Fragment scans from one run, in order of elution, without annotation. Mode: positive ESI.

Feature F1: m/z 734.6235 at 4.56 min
59.0626[29];
173.0433[58];
184.0745[21];
285.1676[102];
303.1818[35];
327.0798[54];
344.3531[35];
396.2921[44];
396.3936[79];
397.1943[20];
397.2920[999];
397.3966[141];
415.3028[273];
716.5103[23];
717.5365[20];
734.6286[693]

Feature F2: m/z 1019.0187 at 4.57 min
343.3502[40];
344.3498[999];
681.6837[855];
1019.0215[184]

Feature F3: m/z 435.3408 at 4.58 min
55.0563[27];
57.0727[20];
147.1144[22];
151.1304[33];
153.0540[50];
280.1223[45];
295.1869[31];
295.1990[47];
305.0312[63];
351.2603[203];
375.3334[53];
379.2687[70];
417.3332[65];
417.3784[55];
417.3986[55];
418.1371[148];
418.1633[999]

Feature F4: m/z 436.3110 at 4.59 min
98.9760[11];
149.0224[44];
275.1658[18];
372.2541[10];
374.2729[108];
376.2886[523];
391.2856[27];
392.2783[15];
394.3016[224];
418.3949[19];
419.1640[36];
419.3135[15];
419.3346[17];
436.3101[999]

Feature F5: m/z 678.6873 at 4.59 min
213.2021[30];
227.2238[36];
283.2834[19];
303.3053[24];
304.3079[61];
305.3125[44];
306.3254[32];
321.3104[35];
322.3196[128];
323.3230[85];
338.2516[63];
338.3423[344];
339.3454[863];
340.3470[955];
341.0944[71];
341.3529[308];
678.6855[999]

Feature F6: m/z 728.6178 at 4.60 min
113.1329[35];
149.0236[327];
167.0339[111];
261.1497[49];
279.1585[114];
391.2845[999];
728.6185[21]

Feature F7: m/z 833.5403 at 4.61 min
163.1117[27];
217.1587[41];
219.1736[112];
346.1753[21];
380.1847[7];
468.2100[9];
486.2210[33];
498.2247[25];
524.2737[39];
562.3232[33];
564.3392[12];
580.3369[13];
592.2623[192];
648.3265[103];
686.3759[14];
704.3846[75];
742.4373[52];
760.4620[11];
780.4875[8];
798.5084[65];
816.5004[9];
833.5395[999]

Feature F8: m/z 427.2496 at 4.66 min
88.1140[24];
88.1241[18];
164.9832[107];
179.0019[115];
180.9803[62];
185.1198[14];
195.0021[63];
197.0110[21];
211.0027[42];
233.1506[21];
247.0628[55];
263.0608[76];
265.0710[6];
277.0744[6];
279.0866[17];
345.1420[13];
361.1685[26];
361.3254[6];
371.2681[7];
392.3715[7];
410.4083[45];
427.2535[999]

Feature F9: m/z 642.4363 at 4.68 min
119.0858[185];
239.2387[83];
279.1107[33];
367.2788[42];
369.3488[89];
369.3658[28];
385.2932[227];
453.1204[61];
487.3416[140];
491.3413[71];
505.3522[331];
509.1831[165];
512.1960[75];
513.2057[76];
569.2559[124];
589.4935[33];
621.3078[70];
624.3273[66];
625.3243[798];
625.4074[999];
625.4839[38];
642.4364[724]

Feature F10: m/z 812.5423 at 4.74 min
184.0732[170];
621.3066[22];
794.5668[460];
812.5458[999]

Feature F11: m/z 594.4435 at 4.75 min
104.1085[29];
184.0742[128];
257.2287[7];
397.3809[108];
411.3905[7];
559.4897[9];
576.4333[77];
594.4461[999]

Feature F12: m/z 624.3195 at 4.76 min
223.0517[15];
224.0563[22];
272.2087[15];
273.2104[11];
279.1103[16];
280.1157[25];
281.1234[15];
335.1775[10];
336.1815[15];
337.1845[24];
338.1864[13];
369.3513[27];
435.1543[12];
454.1269[24];
455.1284[26];
456.1327[26];
510.1910[26];
511.1923[101];
512.1929[155];
567.2513[44];
568.2554[142];
624.3185[999]

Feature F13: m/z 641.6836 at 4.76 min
455.1274[33];
456.1321[32];
510.1870[26];
511.1906[123];
512.1936[168];
567.2552[55];
568.2571[160];
623.3167[33];
624.3191[999]

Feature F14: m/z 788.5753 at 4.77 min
184.0733[200];
770.5676[999];
788.5775[546]

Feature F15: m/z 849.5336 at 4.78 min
163.1126[56];
184.0728[213];
185.0760[27];
219.1745[211];
228.1933[27];
410.1675[59];
466.2372[60];
484.2067[22];
534.1863[105];
590.2474[82];
618.3137[21];
621.3055[23];
622.3216[31];
646.3091[85];
674.3817[21];
814.4976[82];
831.5714[999]

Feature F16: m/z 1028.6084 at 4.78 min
391.2842[23];
509.1838[47];
565.2443[81];
621.3084[999];
638.3339[354];
1028.6091[105]

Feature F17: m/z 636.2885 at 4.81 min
268.1129[33];
337.1577[162];
367.3438[39];
369.3523[60];
375.0840[26];
379.2681[39];
391.2697[53];
509.1775[194];
563.2354[32];
565.2446[101];
619.2943[999];
619.3263[95];
619.3464[50];
619.3816[50];
619.4300[67];
621.2896[84];
621.3151[307]

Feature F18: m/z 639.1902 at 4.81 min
215.1438[25];
223.0525[62];
224.0557[35];
271.2065[51];
272.2103[61];
279.1158[77];
280.1190[61];
335.1781[87];
336.1817[103];
453.1236[89];
454.1274[116];
509.1866[215];
510.1895[293];
565.2491[120];
566.2513[376];
620.3195[33];
621.3105[131];
622.3126[999];
623.3604[30];
623.7341[23];
623.9471[61];
624.1411[22]

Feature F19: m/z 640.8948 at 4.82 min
223.0522[33];
224.0546[23];
279.1143[23];
280.1190[27];
336.1807[28];
337.1830[22];
454.1240[43];
455.1274[52];
509.1859[21];
510.1887[111];
511.1913[224];
512.1945[29];
566.2519[45];
567.2533[182];
568.2570[30];
622.3133[34];
623.3162[999];
624.3191[232]

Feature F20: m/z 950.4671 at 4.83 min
313.1411[25];
330.2612[45];
509.1847[45];
565.2485[68];
621.3096[999];
638.3361[362];
932.6432[24]

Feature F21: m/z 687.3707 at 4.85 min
184.0739[67];
369.3511[21];
453.1196[26];
509.1850[51];
565.2453[24];
621.3101[45];
627.3177[999];
645.3268[912];
646.2995[83];
687.3761[79]

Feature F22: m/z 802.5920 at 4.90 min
184.0736[183];
369.3524[23];
784.5825[999];
802.5919[493]

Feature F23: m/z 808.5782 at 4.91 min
184.0737[159];
625.5247[17];
749.5167[16];
790.5745[580];
808.5826[999]

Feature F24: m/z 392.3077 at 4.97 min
71.0873[35];
113.1328[24];
121.0284[22];
149.0232[999];
150.0263[531];
167.0343[142];
168.0373[68];
262.1514[22];
279.1611[48];
280.1617[78]

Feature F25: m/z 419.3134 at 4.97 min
57.0735[37];
71.0871[132];
71.1030[24];
85.1029[103];
125.0646[21];
127.1500[222];
149.0232[999];
163.0158[24];
167.0310[24];
275.1638[230];
293.1772[117];
296.1944[32];
298.9345[21];
341.1781[450];
342.1814[158];
359.1865[153];
360.1880[71];
360.2018[71];
401.3474[25];
402.3447[37];
410.2555[50];
419.3128[844]

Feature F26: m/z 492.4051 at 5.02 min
102.1281[999];
251.0462[105];
307.1083[126];
363.1703[320];
419.2325[238];
475.2949[440];
492.4032[429]

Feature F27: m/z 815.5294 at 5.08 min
163.1112[35];
184.0728[233];
185.0754[29];
219.1738[575];
353.2313[65];
369.3512[26];
413.2665[160];
580.3409[125];
630.3149[49];
658.3825[68];
686.3726[78];
756.5192[31];
762.5425[22];
780.5356[43];
784.5781[38];
796.5591[25];
797.5850[999];
798.4984[261];
798.5544[31];
806.5709[34]

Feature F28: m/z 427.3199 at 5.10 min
74.1010[47];
165.0883[184];
165.0952[181];
177.0932[82];
221.1586[481];
233.1533[999];
239.1601[233];
314.1799[182];
341.0376[50];
371.2482[79];
371.2615[184];
409.3660[55];
427.3178[884]

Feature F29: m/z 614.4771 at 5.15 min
147.1195[28];
215.1817[21];
369.3497[999];
579.4421[127];
614.4765[313]

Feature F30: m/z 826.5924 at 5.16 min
184.0734[180];
643.5165[30];
767.5091[50];
808.5834[999];
826.5884[764]

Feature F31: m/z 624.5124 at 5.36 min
219.1763[21];
221.0849[30];
243.2060[45];
255.0961[33];
256.0858[21];
259.2262[24];
261.2212[80];
311.2584[200];
313.2774[35];
317.2533[35];
335.2601[151];
337.2709[38];
369.3453[73];
383.3323[50];
416.1829[32];
497.4299[20];
505.3938[20];
564.4111[25];
571.4716[509];
589.4825[999];
606.4959[32];
607.4432[25]

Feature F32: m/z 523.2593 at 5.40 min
107.0486[35];
115.0547[14];
131.0871[82];
133.0639[58];
144.0653[64];
159.0270[38];
159.0804[290];
215.0809[115];
271.1385[55];
463.2509[57];
523.2607[999]

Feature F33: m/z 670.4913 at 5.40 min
119.0862[229];
385.2968[32];
519.3694[43];
653.4413[999]

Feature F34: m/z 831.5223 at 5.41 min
163.1122[19];
184.0746[64];
185.0750[19];
186.0819[19];
219.1728[102];
350.1646[40];
540.2887[49];
568.3359[79];
590.2590[18];
702.3740[43];
758.4433[20];
786.4963[716];
810.9608[18];
811.6168[18];
813.6088[293];
831.5291[999]

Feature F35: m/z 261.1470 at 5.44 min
93.0754[24];
98.9768[999];
99.9798[320];
99.9928[176];
101.0104[101];
140.0001[164];
141.0410[150];
158.0117[63];
158.9977[222];
159.0184[32];
160.0011[127];
160.0383[48];
177.0113[34];
201.0908[36]

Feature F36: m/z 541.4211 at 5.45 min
59.0615[35];
111.0936[36];
133.0998[26];
161.1394[173];
332.9661[21];
369.3489[999];
383.3232[200];
541.4160[225]

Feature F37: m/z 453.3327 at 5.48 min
88.1134[55];
102.1231[13];
187.0345[192];
210.1258[9];
420.3535[13];
435.3852[100];
453.3332[999]

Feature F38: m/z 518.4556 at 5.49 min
88.1126[411];
159.1186[25];
167.0720[12];
185.1359[8];
217.1943[9];
241.1957[10];
367.3361[224];
369.3475[18];
385.3456[110];
421.3585[19];
431.3498[141];
438.3820[20];
467.1997[10];
483.3789[17];
501.3365[10];
518.4532[999]

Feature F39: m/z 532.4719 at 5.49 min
60.0854[39];
86.0968[24];
102.1291[547];
121.1002[28];
143.0172[61];
187.1461[58];
329.2187[15];
367.3403[87];
369.3651[114];
385.3563[190];
391.2898[17];
413.2789[198];
413.2918[86];
431.3478[88];
432.3582[35];
433.3497[97];
452.3999[36];
507.4063[57];
515.3795[19];
515.3937[144];
515.4185[115];
532.4655[999]

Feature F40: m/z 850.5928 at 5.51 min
184.0728[113];
667.5207[29];
790.5084[16];
791.5161[60];
832.5832[533];
850.5905[999]

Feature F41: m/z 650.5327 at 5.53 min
243.2119[24];
261.2218[29];
335.2572[53];
337.2747[83];
531.4069[21];
597.4854[284];
615.4934[999];
633.4861[25];
650.5314[98]

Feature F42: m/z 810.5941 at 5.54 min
184.0731[121];
369.3501[18];
775.6118[9];
792.5833[376];
793.5382[10];
793.5834[10];
810.5969[999]

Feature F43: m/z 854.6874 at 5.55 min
113.1310[22];
149.0234[131];
167.0357[49];
184.0727[140];
261.1503[29];
279.1559[65];
391.2820[845];
408.3145[34];
429.3730[236];
447.3470[158];
835.6169[23];
836.6118[999]

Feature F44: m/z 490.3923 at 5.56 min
59.0633[46];
100.1129[466];
100.9465[16];
149.0252[10];
371.2452[170];
393.3308[48];
431.3629[133];
455.3409[34];
473.1431[52];
490.3979[999]

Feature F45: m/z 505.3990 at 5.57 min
59.0631[579];
167.0750[13];
358.9977[19];
386.2548[39];
427.3695[41];
431.3819[41];
445.3629[63];
470.3711[151];
487.3826[22];
505.4019[999]

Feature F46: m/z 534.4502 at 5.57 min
88.0768[52];
88.1144[999];
143.1194[26];
383.3713[195];
397.0433[198];
415.0594[45];
452.2577[71];
454.3747[94];
517.2332[101];
517.3613[75];
534.4467[511]

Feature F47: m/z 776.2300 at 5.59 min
184.0720[31];
223.0630[73];
266.9978[38];
281.0494[109];
285.0148[19];
297.0815[52];
299.0597[47];
341.0201[114];
355.0693[346];
359.0255[27];
371.1003[390];
389.1175[44];
429.0865[188];
445.1174[218];
503.1141[113];
519.1416[51];
593.4546[71];
717.4407[92];
741.1948[144];
741.5290[69];
758.5546[28];
776.2307[999]

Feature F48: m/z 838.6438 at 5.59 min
184.0731[286];
428.3438[63];
429.3675[32];
431.3521[174];
506.3443[64];
561.5068[36];
655.5314[48];
780.5455[216];
780.5891[55];
785.5775[37];
789.5025[49];
790.5054[40];
803.5938[37];
806.5705[34];
808.5839[34];
809.5534[31];
809.5895[47];
810.5972[56];
813.5217[25];
820.5529[47];
820.6163[999];
826.5962[25]

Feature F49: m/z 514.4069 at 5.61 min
57.0763[48];
88.1161[916];
115.0411[439];
165.1813[81];
199.0943[533];
369.3557[484];
454.3751[939];
454.3977[134];
469.3842[818];
514.3996[999]

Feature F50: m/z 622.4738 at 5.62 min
95.0876[9];
104.1060[19];
149.0243[8];
184.0734[101];
272.2038[21];
369.3540[147];
509.1685[29];
510.1936[79];
557.2589[30];
587.4659[167];
604.4598[54];
604.4806[16];
605.4684[58];
605.4997[16];
622.4758[999]

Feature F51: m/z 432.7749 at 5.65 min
86.0952[55];
125.0019[53];
162.9456[32];
166.0627[80];
167.0692[26];
184.0771[27];
209.0436[29];
323.2174[61];
323.2332[52];
341.1773[999];
341.2376[83];
359.1843[300];
359.2026[69];
377.2014[48];
415.3764[30];
423.7658[148];
432.7748[745]

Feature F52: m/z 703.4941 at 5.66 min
184.0738[604];
185.0758[39];
341.0382[26];
356.0788[45];
369.3462[50];
370.3450[45];
370.3630[41];
468.2156[31];
643.3047[12];
701.2352[51];
703.4941[999]

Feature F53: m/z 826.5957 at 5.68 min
184.0736[215];
808.5817[999];
826.5906[596]

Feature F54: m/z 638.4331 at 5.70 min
88.1132[239];
223.0517[27];
271.2069[58];
279.1121[38];
335.1768[53];
369.3477[36];
453.1201[49];
509.1844[243];
565.2479[211];
603.5044[38];
621.3069[999];
638.4333[951]

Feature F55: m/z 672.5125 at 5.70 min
105.0703[41];
147.1132[26];
175.1518[19];
243.2176[30];
273.2593[20];
339.3051[36];
369.3510[718];
535.3646[23];
535.3943[42];
549.3606[23];
568.4304[103];
612.4499[89];
612.4732[60];
637.4260[28];
637.4470[19];
637.4662[96];
637.4846[46];
654.5128[34];
655.3339[25];
655.4457[455];
655.4988[69];
672.5096[999]

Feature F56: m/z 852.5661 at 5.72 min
184.0729[199];
834.5978[999]

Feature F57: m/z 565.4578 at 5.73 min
59.0629[128];
59.0788[30];
177.0894[17];
221.1533[29];
369.3592[13];
383.3648[51];
429.3612[156];
429.3929[41];
489.3977[529];
505.4448[88];
509.1685[133];
547.4489[46];
565.4544[999]

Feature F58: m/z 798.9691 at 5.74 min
113.1311[27];
149.0245[235];
167.0353[100];
184.0745[87];
261.1494[45];
279.1599[109];
369.3506[106];
383.3593[23];
391.2852[999];
391.3181[23];
397.3787[37];
408.3152[47];
469.3749[30];
589.4955[34];
605.4683[43];
763.6052[90];
780.5348[61];
780.5720[185]

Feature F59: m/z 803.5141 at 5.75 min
219.1751[999];
220.1785[799];
221.1811[200];
730.4692[45];
786.5325[358]

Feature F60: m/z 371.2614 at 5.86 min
57.0744[14];
59.0635[16];
59.0703[21];
60.0840[17];
86.1012[22];
118.9202[63];
124.9988[16];
129.0534[23];
136.9317[33];
147.0685[15];
162.9475[227];
180.9563[67];
184.0757[20];
222.0225[22];
243.1419[15];
264.2697[120];
266.1532[16];
268.2592[44];
354.3731[230];
362.2572[218];
362.7601[37];
371.2643[999]

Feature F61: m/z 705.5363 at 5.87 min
125.0004[22];
184.0735[999];
185.0766[339];
186.0779[142];
687.5688[47];
703.3162[26]

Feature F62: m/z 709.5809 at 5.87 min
184.0736[7];
369.3528[14];
383.3300[9];
496.5037[15];
502.4896[12];
520.5159[5];
526.5175[118];
544.5141[6];
632.4927[8];
650.5087[234];
692.5011[18];
709.5754[999]

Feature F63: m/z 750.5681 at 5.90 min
184.0731[140];
329.1745[12];
365.3227[14];
367.3340[49];
369.3516[50];
382.2172[15];
383.3282[210];
384.3406[18];
561.4896[22];
567.5054[15];
697.5232[21];
697.5466[24];
703.5742[166];
703.6135[13];
715.5045[13];
715.5287[34];
715.5720[41];
722.5488[67];
723.0463[19];
732.5718[15];
733.5385[64];
750.5570[999]

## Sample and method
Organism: Rattus norvegicus
Sample: genotype: high capacity runner; material: plasma; feeding state: Fed; time: 52 weeks of diet; method: reversed phase LC-QTOF; treatment: caloric restriction 40%
Title: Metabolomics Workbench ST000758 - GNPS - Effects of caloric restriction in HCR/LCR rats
